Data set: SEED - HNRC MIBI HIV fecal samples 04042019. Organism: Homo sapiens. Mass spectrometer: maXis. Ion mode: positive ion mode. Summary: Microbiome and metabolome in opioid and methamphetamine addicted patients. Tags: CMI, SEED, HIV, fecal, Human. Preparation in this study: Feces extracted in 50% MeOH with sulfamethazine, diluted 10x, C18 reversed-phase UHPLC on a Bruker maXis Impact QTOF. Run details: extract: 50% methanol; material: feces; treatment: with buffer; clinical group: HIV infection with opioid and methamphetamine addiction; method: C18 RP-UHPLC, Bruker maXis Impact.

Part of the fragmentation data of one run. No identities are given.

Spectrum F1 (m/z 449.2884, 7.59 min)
165.0524: 4% | 447.2717: 4% | 447.3106: 16% | 449.2874: 100%

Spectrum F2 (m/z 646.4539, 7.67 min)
115.0745: 100% | 116.0765: 6% | 147.0775: 5% | 149.0939: 4% | 165.0876: 6% | 177.1132: 4% | 233.1905: 14% | 277.2136: 14% | 372.2507: 5% | 646.4497: 26%

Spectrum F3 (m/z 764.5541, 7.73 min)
89.0599: 28% | 133.0862: 100% | 177.1120: 42% | 221.1555: 27% | 259.2065: 20% | 277.2181: 44% | 333.2736: 30% | 692.4617: 22% | 747.5143: 31% | 764.5549: 56%

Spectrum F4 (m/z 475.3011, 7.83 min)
80.9465: 1% | 128.9520: 1% | 251.0461: 13% | 252.0491: 3% | 307.1099: 12% | 308.1096: 2% | 363.1722: 11% | 364.1790: 4% | 365.1698: 1% | 475.3033: 100%

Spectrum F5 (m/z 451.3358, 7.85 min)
297.2375: 10% | 433.3248: 100% | 434.3290: 34% | 435.3257: 11% | 449.2866: 36% | 451.3349: 60%

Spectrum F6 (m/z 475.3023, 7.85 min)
168.0755: 2% | 251.0451: 17% | 252.0533: 2% | 269.0543: 2% | 307.1092: 19% | 363.1728: 12% | 364.1763: 2% | 419.2292: 2% | 475.3021: 100%

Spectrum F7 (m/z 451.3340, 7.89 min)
297.2323: 6% | 323.2142: 4% | 433.3248: 100% | 434.3274: 36% | 435.3304: 6% | 449.2862: 44% | 451.3361: 50%

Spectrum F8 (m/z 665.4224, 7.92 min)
89.0582: 2% | 129.0932: 2% | 133.0850: 3% | 177.1104: 2% | 233.1865: 3% | 277.2144: 3% | 663.3992: 2% | 665.4250: 100%

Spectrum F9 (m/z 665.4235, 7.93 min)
89.0605: 6% | 102.0665: 3% | 124.0800: 2% | 129.0935: 4% | 133.0865: 6% | 165.0918: 3% | 177.1086: 2% | 233.1911: 3% | 277.2175: 3% | 665.4227: 100%

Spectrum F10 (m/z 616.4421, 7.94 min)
129.0901: 100% | 277.2139: 10% | 393.9732: 14% | 413.9744: 11% | 415.9732: 9% | 455.9858: 10% | 475.9966: 9% | 477.9921: 27% | 540.0056: 61% | 558.0179: 18%

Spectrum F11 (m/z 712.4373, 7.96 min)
89.0616: 4% | 133.0862: 8% | 144.0773: 3% | 177.0896: 4% | 177.1125: 3% | 188.1038: 3% | 197.1185: 3% | 709.4556: 8% | 710.4527: 4% | 712.4404: 100%

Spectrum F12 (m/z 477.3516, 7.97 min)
249.1035: 5% | 251.0484: 12% | 307.1106: 6% | 323.2521: 9% | 363.1681: 5% | 459.3422: 100% | 460.3458: 35% | 461.3455: 6% | 477.3509: 61%

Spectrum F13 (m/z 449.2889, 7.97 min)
337.1720: 4% | 433.3263: 11% | 449.2899: 100%

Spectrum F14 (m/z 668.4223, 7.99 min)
89.0600: 2% | 133.0879: 5% | 177.0953: 2% | 177.1149: 3% | 197.1176: 2% | 233.1911: 2% | 239.1053: 2% | 665.4377: 10% | 666.4379: 5% | 668.4203: 100%

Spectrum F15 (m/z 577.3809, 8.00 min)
165.0932: 3% | 177.1113: 2% | 233.1935: 3% | 277.2214: 2% | 475.3113: 2% | 519.2723: 2% | 559.3977: 2% | 577.3799: 100%

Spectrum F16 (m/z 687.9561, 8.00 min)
89.0606: 100% | 133.0873: 88% | 144.0765: 40% | 153.0935: 55% | 177.1138: 77% | 197.1187: 92% | 239.1144: 38% | 646.4075: 67% | 646.9100: 75% | 685.3932: 42%

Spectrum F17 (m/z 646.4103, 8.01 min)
89.0603: 4% | 133.0883: 6% | 177.0937: 1% | 177.1143: 2% | 199.0989: 2% | 237.0963: 1% | 239.1094: 1% | 277.2255: 2% | 646.4112: 100%

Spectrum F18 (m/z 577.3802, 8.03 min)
89.0617: 5% | 133.0880: 7% | 277.2215: 6% | 447.2759: 4% | 519.2660: 4% | 577.3836: 100%

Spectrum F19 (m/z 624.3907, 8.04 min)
477.9936: 4% | 540.0112: 12% | 558.0226: 4% | 622.0343: 100% | 624.3900: 9%

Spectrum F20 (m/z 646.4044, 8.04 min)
89.0607: 3% | 133.0878: 4% | 213.0963: 2% | 277.2188: 3% | 601.4097: 2% | 602.3763: 1% | 646.4069: 100%

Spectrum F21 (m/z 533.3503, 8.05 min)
120.9654: 2% | 164.0081: 2% | 195.0968: 2% | 233.1938: 3% | 421.2177: 2% | 497.2849: 2% | 531.2763: 2% | 533.3488: 100%

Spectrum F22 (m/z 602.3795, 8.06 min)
89.0620: 2% | 133.0864: 4% | 144.0782: 1% | 239.1137: 2% | 566.3285: 1% | 581.2576: 4% | 582.2579: 4% | 599.3752: 2% | 600.2701: 1% | 602.3774: 100%

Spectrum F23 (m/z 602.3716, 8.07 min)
89.0598: 2% | 133.0861: 2% | 177.0843: 1% | 563.2427: 2% | 581.2566: 3% | 582.2498: 2% | 583.2415: 2% | 599.2658: 4% | 600.2557: 1% | 602.3701: 100%

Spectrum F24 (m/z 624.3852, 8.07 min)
477.9886: 4% | 540.0062: 10% | 558.0168: 3% | 622.0285: 100% | 624.3826: 4%

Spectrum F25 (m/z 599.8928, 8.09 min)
153.0911: 32% | 177.1109: 49% | 197.1161: 72% | 221.1346: 35% | 277.2177: 25% | 581.2496: 100% | 582.2523: 45% | 597.3364: 26%

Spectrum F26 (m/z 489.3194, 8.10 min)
121.0664: 2% | 196.1055: 2% | 489.3192: 100%

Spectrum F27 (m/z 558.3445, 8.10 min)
89.0567: 3% | 128.9553: 2% | 133.0842: 6% | 177.0933: 2% | 537.3251: 2% | 538.2615: 5% | 540.2828: 2% | 541.2864: 2% | 556.2758: 5% | 558.3446: 100%

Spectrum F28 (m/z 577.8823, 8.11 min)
80.9491: 53% | 89.0595: 51% | 133.0844: 53% | 165.0903: 50% | 177.0926: 92% | 177.1107: 100% | 277.2185: 66% | 519.2694: 72%

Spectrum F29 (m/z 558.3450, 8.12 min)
325.1721: 2% | 385.1656: 2% | 402.1656: 5% | 538.1987: 3% | 538.2620: 32% | 539.2620: 13% | 540.2729: 7% | 556.2744: 14% | 558.3458: 100%

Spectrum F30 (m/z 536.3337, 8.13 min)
128.9544: 6% | 171.0627: 4% | 282.2769: 6% | 533.3453: 27% | 534.3501: 9% | 536.3303: 100%

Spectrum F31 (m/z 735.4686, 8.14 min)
89.0580: 4% | 124.0810: 3% | 133.0857: 8% | 177.1128: 5% | 733.4598: 3% | 733.9414: 3% | 735.4673: 100%

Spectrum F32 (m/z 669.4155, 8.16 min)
117.0929: 3% | 155.1031: 7% | 166.0880: 3% | 667.4119: 8% | 667.9036: 6% | 669.4205: 100%

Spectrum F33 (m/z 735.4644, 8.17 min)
124.0840: 5% | 133.0839: 9% | 146.0919: 9% | 155.1066: 6% | 166.0880: 7% | 175.1338: 5% | 177.1135: 7% | 733.4965: 9% | 733.9430: 6% | 735.4628: 100%

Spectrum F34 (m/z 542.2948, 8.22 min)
343.1715: 30% | 344.1771: 8% | 370.1813: 4% | 506.2794: 7% | 507.2832: 4% | 524.2847: 88% | 525.2880: 29% | 526.2830: 9% | 539.3432: 5% | 542.2927: 100%

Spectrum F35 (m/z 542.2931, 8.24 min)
80.9484: 5% | 343.1711: 42% | 344.1722: 10% | 357.0757: 8% | 506.2683: 8% | 524.2843: 100% | 525.2882: 42% | 526.2991: 9% | 539.3499: 10% | 542.2943: 83%

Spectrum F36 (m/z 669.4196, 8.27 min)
89.0596: 5% | 132.9859: 5% | 358.1526: 3% | 667.3981: 3% | 669.4175: 100%

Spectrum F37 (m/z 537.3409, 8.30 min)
109.1020: 2% | 223.0667: 3% | 265.2550: 6% | 507.2785: 3% | 508.2970: 3% | 524.2731: 2% | 524.3123: 2% | 535.2666: 13% | 535.4006: 2% | 537.3408: 100%

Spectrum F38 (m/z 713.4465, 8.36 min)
133.0851: 8% | 146.0939: 4% | 166.0877: 4% | 210.1145: 4% | 327.2291: 7% | 711.4243: 4% | 713.4467: 100%

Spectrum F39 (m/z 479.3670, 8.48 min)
325.2668: 13% | 461.3065: 4% | 461.3562: 100% | 462.3604: 39% | 463.3557: 6% | 479.3673: 68%

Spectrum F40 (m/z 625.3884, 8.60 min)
393.9695: 3% | 477.9873: 5% | 540.0055: 11% | 558.0166: 4% | 622.0286: 100% | 623.0316: 23% | 625.3914: 7%

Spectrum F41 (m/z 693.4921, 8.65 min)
117.0913: 3% | 133.0865: 4% | 177.1114: 3% | 188.1065: 3% | 196.8622: 2% | 690.4324: 8% | 690.9231: 7% | 691.4315: 4% | 691.9197: 3% | 693.4921: 100%

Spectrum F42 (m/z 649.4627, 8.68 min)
135.9400: 2% | 233.1875: 3% | 254.2139: 3% | 546.8289: 2% | 645.9133: 3% | 646.4027: 8% | 646.9001: 6% | 647.4037: 3% | 647.8962: 2% | 649.4650: 100%

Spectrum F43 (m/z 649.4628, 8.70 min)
565.0627: 2% | 645.9069: 2% | 646.4018: 11% | 646.9015: 6% | 647.3987: 4% | 649.4662: 100%

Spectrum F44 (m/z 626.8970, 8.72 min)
524.8232: 5% | 542.0112: 4% | 623.0341: 8% | 624.0311: 33% | 624.3865: 8% | 624.8912: 8% | 625.0362: 4% | 625.3896: 100% | 626.8983: 52%

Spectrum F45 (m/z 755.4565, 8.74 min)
133.0861: 12% | 199.0918: 6% | 244.8445: 6% | 277.2123: 10% | 752.5433: 15% | 753.5574: 6% | 755.4540: 100%

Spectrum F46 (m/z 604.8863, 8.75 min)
184.8889: 3% | 254.2066: 7% | 277.2198: 2% | 502.8085: 8% | 503.3111: 6% | 601.3903: 3% | 601.8811: 4% | 602.3668: 9% | 602.8696: 9% | 604.8835: 100%

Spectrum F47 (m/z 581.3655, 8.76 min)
184.8884: 2% | 254.2102: 3% | 264.2744: 2% | 271.1565: 2% | 298.2375: 2% | 480.7966: 15% | 481.2942: 4% | 558.0156: 2% | 579.3758: 3% | 581.3666: 100%

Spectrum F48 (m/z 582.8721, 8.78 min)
480.7932: 7% | 481.3006: 7% | 580.3571: 7% | 580.8637: 5% | 581.3642: 79% | 582.8714: 100%

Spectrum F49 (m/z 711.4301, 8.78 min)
89.0587: 4% | 117.0917: 3% | 133.0850: 5% | 165.0905: 3% | 233.1881: 4% | 277.2151: 6% | 355.2110: 4% | 451.2266: 3% | 681.4235: 3% | 711.4294: 100%

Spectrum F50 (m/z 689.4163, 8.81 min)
133.0869: 3% | 166.0908: 2% | 233.1899: 5% | 277.2146: 4% | 355.2134: 2% | 355.2641: 2% | 377.2274: 1% | 451.2257: 1% | 539.2838: 2% | 689.4152: 100%

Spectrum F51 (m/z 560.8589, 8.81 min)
254.2101: 4% | 277.2085: 2% | 298.2357: 3% | 363.1809: 2% | 458.7809: 6% | 459.2840: 3% | 558.3510: 5% | 558.8417: 2% | 559.3455: 3% | 560.8585: 100%

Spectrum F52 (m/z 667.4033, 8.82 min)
147.0787: 1% | 165.0927: 1% | 233.1892: 3% | 277.2169: 3% | 311.1846: 2% | 333.1940: 1% | 407.2010: 2% | 637.3873: 2% | 664.9224: 2% | 667.4033: 100%

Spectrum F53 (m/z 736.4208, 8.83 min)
133.0861: 3% | 147.0800: 2% | 233.1908: 6% | 277.2149: 5% | 669.4170: 4% | 704.9331: 3% | 713.4442: 4% | 733.9373: 5% | 734.4423: 3% | 736.4210: 100%

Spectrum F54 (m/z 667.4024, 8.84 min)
89.0621: 2% | 121.0656: 3% | 133.0849: 2% | 233.1889: 4% | 277.2180: 3% | 333.7020: 2% | 355.2163: 2% | 451.2285: 2% | 495.2588: 2% | 667.4039: 100%

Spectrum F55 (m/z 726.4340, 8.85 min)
133.0844: 5% | 233.1897: 7% | 277.2163: 8% | 337.2518: 3% | 357.2797: 5% | 407.2116: 5% | 412.2859: 4% | 430.2928: 5% | 713.4496: 5% | 726.4345: 100%

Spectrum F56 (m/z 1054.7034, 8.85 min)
221.1441: 1% | 254.2101: 3% | 255.2129: 2% | 298.2386: 2% | 299.2492: 1% | 1033.7224: 1% | 1034.7202: 1% | 1050.6772: 1% | 1051.6781: 1% | 1054.7023: 100%

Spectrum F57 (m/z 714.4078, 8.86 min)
233.1901: 6% | 277.2146: 4% | 414.3004: 4% | 451.2295: 2% | 625.3919: 2% | 669.4156: 3% | 682.4213: 2% | 711.4345: 2% | 711.9332: 2% | 714.4072: 100%

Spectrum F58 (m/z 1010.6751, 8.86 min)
254.2115: 3% | 255.2121: 1% | 298.2340: 1% | 989.6948: 2% | 990.7020: 1% | 1006.6417: 1% | 1007.6467: 1% | 1010.6756: 100%

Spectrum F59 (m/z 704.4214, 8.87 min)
121.0624: 3% | 165.0922: 3% | 233.1892: 6% | 277.2177: 5% | 407.2039: 4% | 495.2611: 3% | 667.4062: 3% | 669.4134: 4% | 675.4182: 3% | 704.4209: 100%

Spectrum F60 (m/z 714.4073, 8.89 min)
133.0843: 2% | 233.1888: 5% | 277.2160: 3% | 414.2988: 4% | 625.3922: 2% | 669.4194: 4% | 682.4078: 6% | 682.9222: 2% | 711.9263: 2% | 714.4079: 100%

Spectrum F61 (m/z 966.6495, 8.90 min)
254.2103: 3% | 255.2156: 2% | 298.2374: 1% | 299.2416: 1% | 945.6700: 1% | 946.6747: 1% | 966.6489: 100%

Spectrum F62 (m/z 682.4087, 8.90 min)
121.0644: 3% | 165.0918: 2% | 233.1875: 6% | 277.2173: 5% | 363.1806: 2% | 407.1991: 2% | 495.2563: 2% | 645.9073: 2% | 669.4200: 3% | 682.4089: 100%

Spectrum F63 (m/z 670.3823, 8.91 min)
121.0651: 2% | 233.1888: 5% | 277.2159: 3% | 537.3369: 2% | 581.3656: 2% | 625.3954: 4% | 626.3958: 2% | 638.3963: 2% | 638.8962: 2% | 670.3810: 100%

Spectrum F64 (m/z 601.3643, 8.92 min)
121.0623: 2% | 147.0798: 1% | 149.0937: 1% | 184.8934: 1% | 233.1894: 3% | 277.2156: 2% | 311.1809: 2% | 407.2072: 1% | 599.4570: 2% | 601.3638: 100%

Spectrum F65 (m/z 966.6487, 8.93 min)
254.2104: 4% | 255.2168: 1% | 298.2398: 1% | 763.4943: 1% | 945.6667: 2% | 946.6761: 1% | 966.6503: 100%

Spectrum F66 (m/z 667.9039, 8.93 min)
121.0626: 33% | 233.1886: 100% | 234.1929: 31% | 240.2683: 26% | 277.2148: 47% | 493.3127: 24% | 625.3922: 63% | 638.3908: 46% | 638.8953: 41% | 667.9085: 25%

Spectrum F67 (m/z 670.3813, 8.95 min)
121.0652: 2% | 233.1898: 5% | 407.2054: 2% | 493.3163: 2% | 581.3576: 2% | 582.3707: 2% | 625.3911: 4% | 638.3929: 2% | 638.8849: 2% | 670.3813: 100%

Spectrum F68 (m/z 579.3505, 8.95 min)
111.0422: 1% | 121.0649: 4% | 165.0909: 2% | 184.8915: 2% | 233.1870: 1% | 277.2147: 3% | 465.2077: 1% | 507.2991: 1% | 579.3510: 100%

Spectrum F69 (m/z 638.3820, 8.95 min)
121.0628: 2% | 233.1876: 5% | 277.2183: 3% | 407.1976: 4% | 451.2378: 2% | 513.2646: 2% | 601.3560: 1% | 625.3947: 6% | 626.4091: 2% | 638.3821: 100%

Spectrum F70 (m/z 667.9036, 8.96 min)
121.0633: 25% | 165.0908: 30% | 233.1898: 51% | 277.2136: 100% | 371.2546: 25% | 581.3721: 35% | 599.4394: 32% | 625.3900: 53% | 638.4003: 42% | 638.8944: 48%

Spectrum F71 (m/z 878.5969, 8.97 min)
254.2112: 2% | 255.2155: 1% | 857.6158: 1% | 858.6254: 1% | 878.5969: 100%

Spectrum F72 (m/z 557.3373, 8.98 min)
121.0641: 3% | 184.8888: 2% | 233.1884: 3% | 271.1504: 1% | 277.2173: 2% | 501.2691: 1% | 557.3362: 100%

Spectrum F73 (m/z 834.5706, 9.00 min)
254.2112: 1% | 255.2146: 1% | 834.5704: 100%

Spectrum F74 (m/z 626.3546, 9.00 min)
233.1913: 4% | 277.2141: 2% | 541.0099: 6% | 559.0210: 3% | 581.3633: 6% | 594.3771: 3% | 622.0302: 2% | 623.0316: 64% | 624.0336: 16% | 626.3555: 100%

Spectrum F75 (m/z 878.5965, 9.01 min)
254.2116: 2% | 255.2138: 1% | 299.2415: 1% | 857.6173: 1% | 858.6246: 1% | 874.5756: 1% | 878.5969: 100%

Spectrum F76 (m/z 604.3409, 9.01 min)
121.0648: 2% | 147.0805: 2% | 233.1885: 4% | 277.2189: 2% | 449.2855: 2% | 493.3102: 2% | 537.3409: 3% | 581.3652: 5% | 582.3693: 2% | 604.3414: 100%

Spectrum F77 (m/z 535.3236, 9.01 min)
184.8895: 6% | 233.1871: 6% | 277.2144: 3% | 281.2970: 5% | 282.2813: 9% | 283.2796: 3% | 287.1461: 4% | 495.3014: 44% | 496.3008: 16% | 535.3240: 100%

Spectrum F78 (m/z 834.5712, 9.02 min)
254.2101: 1% | 255.2141: 1% | 814.5943: 1% | 834.5710: 100%

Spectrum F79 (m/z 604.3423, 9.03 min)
147.0779: 2% | 233.1896: 4% | 277.2171: 3% | 407.2039: 2% | 449.2901: 2% | 493.3102: 2% | 519.3290: 2% | 537.3396: 4% | 581.3693: 4% | 604.3424: 100%

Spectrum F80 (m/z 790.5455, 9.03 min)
254.2115: 1% | 790.5444: 100%

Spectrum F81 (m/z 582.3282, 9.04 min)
184.8865: 2% | 233.1876: 3% | 449.2842: 3% | 493.3140: 4% | 494.3138: 1% | 519.3303: 3% | 537.3363: 4% | 538.3423: 1% | 563.3610: 1% | 582.3284: 100%

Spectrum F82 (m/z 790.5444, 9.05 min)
254.2117: 1% | 255.2134: 1% | 790.5446: 100%

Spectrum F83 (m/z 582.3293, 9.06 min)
164.9188: 2% | 233.1868: 3% | 277.2174: 2% | 449.2927: 2% | 493.3127: 4% | 519.3245: 2% | 526.2715: 2% | 537.3356: 4% | 538.3367: 1% | 582.3289: 100%

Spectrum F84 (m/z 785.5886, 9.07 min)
254.2111: 100% | 255.2137: 16% | 277.2149: 9% | 298.2375: 25% | 386.2906: 6% | 586.3928: 22% | 587.4003: 7% | 768.5593: 34% | 769.5646: 16% | 783.5024: 10%

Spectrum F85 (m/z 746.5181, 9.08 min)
254.2114: 1% | 746.5184: 100%

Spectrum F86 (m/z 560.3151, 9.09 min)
121.0649: 4% | 233.1903: 5% | 242.8472: 5% | 277.2140: 4% | 449.2758: 3% | 469.2361: 4% | 493.3113: 7% | 537.3430: 8% | 560.3162: 100%

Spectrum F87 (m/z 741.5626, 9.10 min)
254.2106: 100% | 255.2135: 15% | 277.2159: 5% | 298.2392: 20% | 342.2616: 4% | 542.3688: 24% | 543.3753: 6% | 612.4081: 4% | 724.5357: 23% | 725.5394: 11%

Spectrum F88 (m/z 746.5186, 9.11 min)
493.3141: 1% | 746.5182: 100%

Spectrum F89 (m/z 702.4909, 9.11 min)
702.4919: 100%

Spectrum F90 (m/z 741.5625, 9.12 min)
254.2108: 100% | 255.2149: 14% | 277.2164: 7% | 298.2386: 15% | 542.3701: 19% | 543.3750: 6% | 612.4110: 6% | 724.5276: 24% | 725.5362: 14% | 739.4772: 43%

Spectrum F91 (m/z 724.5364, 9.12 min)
233.1890: 10% | 254.2098: 100% | 255.2153: 18% | 277.2154: 11% | 298.2377: 44% | 542.3705: 33% | 543.3780: 10% | 612.4097: 7% | 721.4740: 7% | 724.5278: 19%

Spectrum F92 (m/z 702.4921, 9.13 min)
449.2903: 1% | 702.4919: 100%

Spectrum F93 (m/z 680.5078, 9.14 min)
254.2108: 100% | 255.2141: 24% | 277.2174: 5% | 298.2376: 30% | 386.2176: 7% | 498.3427: 37% | 499.3430: 11% | 568.3797: 7% | 569.3928: 6% | 680.5081: 8%

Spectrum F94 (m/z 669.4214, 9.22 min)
242.8478: 2% | 299.2548: 2% | 614.4346: 5% | 669.4171: 100%

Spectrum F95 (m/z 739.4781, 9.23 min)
164.9195: 4% | 621.4669: 3% | 736.5339: 6% | 737.5464: 4% | 739.4755: 100%

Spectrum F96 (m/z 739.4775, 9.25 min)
164.9163: 7% | 184.8892: 9% | 389.7153: 4% | 736.5440: 7% | 739.4744: 100%

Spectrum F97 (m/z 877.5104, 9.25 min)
449.2862: 8% | 465.3041: 5% | 877.5086: 100%

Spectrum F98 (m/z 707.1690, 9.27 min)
73.0483: 3% | 223.0639: 7% | 355.0724: 7% | 356.0737: 5% | 357.0695: 7% | 361.0264: 5% | 373.0968: 5% | 427.3155: 4% | 705.5043: 3% | 707.1678: 100%

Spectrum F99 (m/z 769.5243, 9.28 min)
133.0851: 3% | 147.9999: 3% | 488.2770: 8% | 707.1548: 2% | 710.1636: 3% | 711.1631: 2% | 766.5576: 4% | 767.4578: 2% | 769.5229: 100%

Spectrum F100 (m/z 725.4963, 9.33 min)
725.4981: 100%
